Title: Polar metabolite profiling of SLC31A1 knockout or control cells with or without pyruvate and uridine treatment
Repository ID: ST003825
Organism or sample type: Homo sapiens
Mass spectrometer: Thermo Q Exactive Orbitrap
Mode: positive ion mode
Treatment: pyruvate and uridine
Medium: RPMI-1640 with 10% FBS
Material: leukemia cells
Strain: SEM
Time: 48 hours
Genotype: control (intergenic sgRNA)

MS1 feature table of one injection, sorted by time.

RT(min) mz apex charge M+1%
14.18 177.119 4.4e4 - -
14.18 165.068 3.5e4 - -
14.18 198.149 3.2e4 - -
14.18 177.126 3.1e4 - -
14.18 206.067 2.9e4 - -
14.18 237.081 2.8e4 - -
14.18 263.104 2.8e4 - -
14.18 227.212 2.7e4 - -
14.21 184.130 1.7e5 - -
14.21 138.105 9.5e4 - -
14.21 186.196 5.1e4 - -
14.21 709.785 4.5e4 - -
14.21 290.268 3.8e4 - -
14.21 371.314 3.8e4 - -
14.21 393.289 3.6e4 - -
14.21 185.195 2.8e4 - -
14.24 167.104 9.9e4 - -
14.24 521.063 8.1e4 - -
14.24 219.109 4.2e4 - -
14.24 112.095 2.6e4 - -
14.26 175.055 5.7e4 - -
14.26 279.093 2.9e4 - -
14.29 311.178 4.9e4 - -
14.31 163.071 9.9e4 - -
14.31 210.196 5.8e4 - -
14.31 185.120 4.4e4 - -
14.31 163.075 3.3e4 - -
14.31 198.185 2.6e4 - -
14.34 102.055 3.2e5 - -
14.34 211.169 2.6e4 - -
14.39 125.038 4.0e4 - -
14.42 509.075 2.9e4 - -
14.44 526.103 7.6e4 - -
14.44 531.059 4.3e4 - -
14.47 88.076 3.0e5 - -
14.52 419.061 4.0e4 - -
14.52 452.321 3.8e4 - -
14.52 710.358 2.6e4 - -
14.60 189.135 1.0e5 - -
14.65 456.937 9.5e4 1 19
14.73 229.199 4.2e4 - -
14.73 294.226 3.5e4 - -
14.81 257.933 7.0e4 - -
14.81 190.119 6.9e4 - -
14.81 262.888 2.6e4 - -
14.86 129.066 6.6e4 - -
14.88 828.418 2.6e4 - -
14.91 82.014 2.7e4 - -
14.99 200.165 2.9e4 - -
15.01 505.062 4.9e4 - -
15.04 221.113 3.9e4 - -
15.09 124.041 2.6e4 - -
15.14 284.196 4.7e4 - -
15.14 798.992 3.4e4 - -
15.14 436.340 3.0e4 - -
15.17 498.108 6.2e4 - -
15.17 163.133 4.6e4 - -
15.35 289.248 2.9e4 - -
15.38 193.143 3.3e4 - -
15.48 261.121 2.8e4 - -
15.50 119.081 3.2e4 - -
15.50 156.138 2.9e4 - -
15.58 273.253 2.6e4 - -
15.69 188.092 4.4e4 - -
15.69 352.970 3.4e4 - -
15.79 157.133 6.6e4 - -
15.82 172.133 1.1e5 - -
15.84 206.113 8.4e4 - -
15.94 236.124 5.9e4 - -
15.94 828.084 2.9e4 - -
15.94 370.980 2.7e4 - -
15.97 180.044 9.0e4 - -
16.05 552.101 3.8e4 - -
16.05 256.983 3.8e4 - -
16.15 146.092 1.2e5 - -
16.18 367.092 3.0e4 - -
16.18 97.991 2.7e4 - -
16.28 162.087 7.6e4 - -
16.31 346.981 3.9e4 - -
16.31 144.077 3.0e4 - -
16.36 222.112 2.9e4 - -
16.46 334.960 3.3e4 - -
16.46 311.944 3.3e4 - -
16.49 122.006 3.2e4 - -
16.51 322.909 5.9e4 - -
16.51 400.885 4.9e4 - -
16.54 335.944 3.0e4 - -
16.57 293.004 4.1e4 - -
16.59 182.077 1.1e5 - -
16.62 353.954 3.0e4 - -
16.62 298.993 3.0e4 - -
16.64 163.071 1.3e5 - -
16.70 280.983 4.4e4 - -
16.72 218.936 2.9e4 - -
16.72 220.925 2.8e4 - -
16.77 158.165 2.0e5 - -
16.80 351.936 1.1e5 - -
16.85 440.942 4.0e4 - -
16.88 102.055 2.7e5 - -
16.93 198.001 4.6e4 - -
